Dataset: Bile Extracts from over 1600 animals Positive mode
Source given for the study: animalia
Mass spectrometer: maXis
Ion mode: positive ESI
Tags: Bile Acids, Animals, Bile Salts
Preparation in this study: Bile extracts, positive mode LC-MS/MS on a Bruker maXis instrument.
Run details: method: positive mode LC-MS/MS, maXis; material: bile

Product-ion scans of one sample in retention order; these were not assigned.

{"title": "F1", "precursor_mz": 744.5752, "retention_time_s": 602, "ms2": [[142.945, 45], [184.077, 43], [195.089, 37], [198.941, 35], [207.135, 41], [226.945, 38], [235.132, 49], [249.139, 54], [266.117, 35], [269.225, 34], [299.177, 74], [311.205, 34], [333.211, 61], [336.924, 39], [349.176, 45], [349.202, 47], [354.325, 36], [373.201, 34], [403.296, 38], [463.359, 42], [676.481, 122], [676.585, 999], [676.834, 36], [677.459, 65], [677.590, 688], [678.467, 84], [678.578, 178], [698.578, 41], [701.508, 89], [703.497, 50], [711.536, 42], [741.509, 123], [741.579, 112], [741.617, 98], [742.589, 109], [742.655, 95]]}

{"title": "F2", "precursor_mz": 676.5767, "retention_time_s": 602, "ms2": [[95.053, 266], [97.103, 251], [135.005, 236], [163.088, 205], [164.099, 211], [255.138, 242], [300.192, 233], [317.226, 221], [406.939, 248], [510.219, 221], [606.561, 208], [614.510, 254], [673.426, 260], [673.521, 481], [673.558, 561], [673.615, 999], [674.542, 809]]}

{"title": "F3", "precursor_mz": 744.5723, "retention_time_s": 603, "ms2": [[156.132, 21], [158.968, 27], [164.927, 25], [198.124, 26], [207.059, 20], [232.903, 29], [270.971, 31], [281.219, 19], [284.910, 20], [314.223, 23], [329.206, 22], [333.209, 38], [349.187, 33], [360.252, 23], [428.463, 21], [436.344, 20], [463.358, 61], [464.367, 25], [606.439, 38], [607.429, 25], [658.572, 20], [675.484, 21], [676.386, 40], [676.588, 999], [677.436, 20], [677.594, 290], [678.572, 87], [698.542, 42], [701.391, 30], [701.514, 80], [702.499, 55], [740.685, 44], [741.591, 77], [742.559, 42], [742.613, 41], [742.650, 40]]}

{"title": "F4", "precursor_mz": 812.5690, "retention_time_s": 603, "ms2": [[123.110, 38], [131.083, 38], [142.940, 44], [146.978, 49], [153.139, 47], [164.925, 69], [184.072, 92], [185.125, 39], [337.202, 38], [363.213, 98], [381.238, 39], [421.223, 63], [469.375, 48], [625.512, 45], [626.519, 39], [627.481, 38], [627.538, 55], [676.315, 46], [676.448, 74], [676.494, 138], [676.587, 999], [677.389, 45], [677.582, 448], [678.477, 38], [678.544, 65], [678.603, 73], [679.604, 49], [701.497, 79], [701.532, 60], [751.489, 38], [751.534, 41], [809.572, 60], [809.708, 73], [810.580, 92], [810.667, 68], [810.742, 44]]}

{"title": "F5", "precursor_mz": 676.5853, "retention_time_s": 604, "ms2": [[142.938, 82], [164.922, 69], [189.011, 42], [200.947, 181], [226.949, 67], [270.981, 60], [345.195, 48], [349.222, 42], [387.251, 53], [481.266, 53], [548.517, 44], [585.479, 67], [673.533, 157], [673.625, 81], [674.409, 50], [674.545, 66], [676.581, 999]]}

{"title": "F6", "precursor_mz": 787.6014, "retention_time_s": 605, "ms2": [[134.994, 24], [159.118, 22], [184.074, 183], [185.077, 27], [187.036, 999], [188.031, 47], [188.042, 53], [198.946, 17], [205.038, 29], [226.946, 18], [249.139, 26], [252.207, 17], [601.515, 17], [623.565, 48], [624.529, 26], [624.561, 35], [625.555, 20], [649.579, 18], [650.436, 17], [675.468, 19], [717.567, 18], [719.570, 18], [720.602, 29], [721.634, 28], [783.570, 18], [784.624, 17], [785.396, 20], [785.603, 48], [785.645, 35]]}

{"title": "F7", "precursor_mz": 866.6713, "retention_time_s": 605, "ms2": [[107.081, 34], [158.964, 38], [226.952, 99], [416.264, 33], [441.229, 37], [727.536, 34], [731.508, 62], [801.644, 39], [862.702, 36], [863.640, 34], [864.596, 33], [866.671, 999]]}

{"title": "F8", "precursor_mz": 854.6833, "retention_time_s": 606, "ms2": [[158.965, 67], [226.953, 84], [260.163, 47], [349.200, 41], [391.091, 41], [453.175, 42], [721.555, 72], [783.582, 48], [851.605, 94], [851.671, 66], [851.730, 47], [852.587, 65], [852.646, 60], [854.677, 999]]}

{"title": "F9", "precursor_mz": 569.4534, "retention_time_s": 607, "ms2": [[133.096, 66], [158.972, 129], [176.118, 55], [190.132, 61], [226.898, 60], [226.949, 154], [264.266, 91], [267.206, 63], [282.284, 166], [283.185, 65], [284.288, 150], [287.198, 59], [295.171, 57], [311.295, 76], [312.324, 56], [314.213, 55], [322.340, 66], [328.243, 58], [500.518, 67], [502.539, 81], [539.445, 64], [567.478, 71], [567.546, 55], [569.448, 999]]}

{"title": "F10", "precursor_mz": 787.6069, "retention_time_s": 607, "ms2": [[134.993, 34], [184.070, 172], [185.085, 29], [187.036, 999], [188.040, 36], [205.054, 40], [313.267, 24], [381.175, 41], [418.247, 25], [424.217, 26], [589.427, 24], [623.552, 100], [624.559, 34], [718.566, 27], [720.608, 84], [721.522, 48], [721.614, 66], [728.632, 42], [783.566, 24], [783.604, 26], [784.620, 43], [784.699, 24], [785.592, 33], [785.687, 36], [787.606, 176]]}

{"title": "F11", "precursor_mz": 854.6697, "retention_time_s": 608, "ms2": [[158.966, 64], [181.074, 41], [197.141, 43], [200.957, 35], [216.930, 70], [226.950, 95], [296.120, 35], [599.516, 44], [648.477, 41], [668.466, 38], [720.517, 35], [720.596, 153], [720.646, 93], [721.616, 81], [787.457, 36], [852.496, 44], [852.614, 48], [852.655, 52], [854.667, 999]]}

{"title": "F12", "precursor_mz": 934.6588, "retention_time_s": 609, "ms2": [[123.078, 58], [135.000, 89], [146.973, 63], [158.965, 105], [226.947, 242], [331.216, 104], [337.897, 50], [347.224, 72], [352.887, 49], [374.306, 55], [413.272, 81], [523.322, 49], [597.499, 59], [866.463, 59], [866.673, 999], [867.519, 77], [867.664, 514], [867.939, 48], [868.680, 148], [869.651, 91], [888.674, 48], [931.703, 50]]}
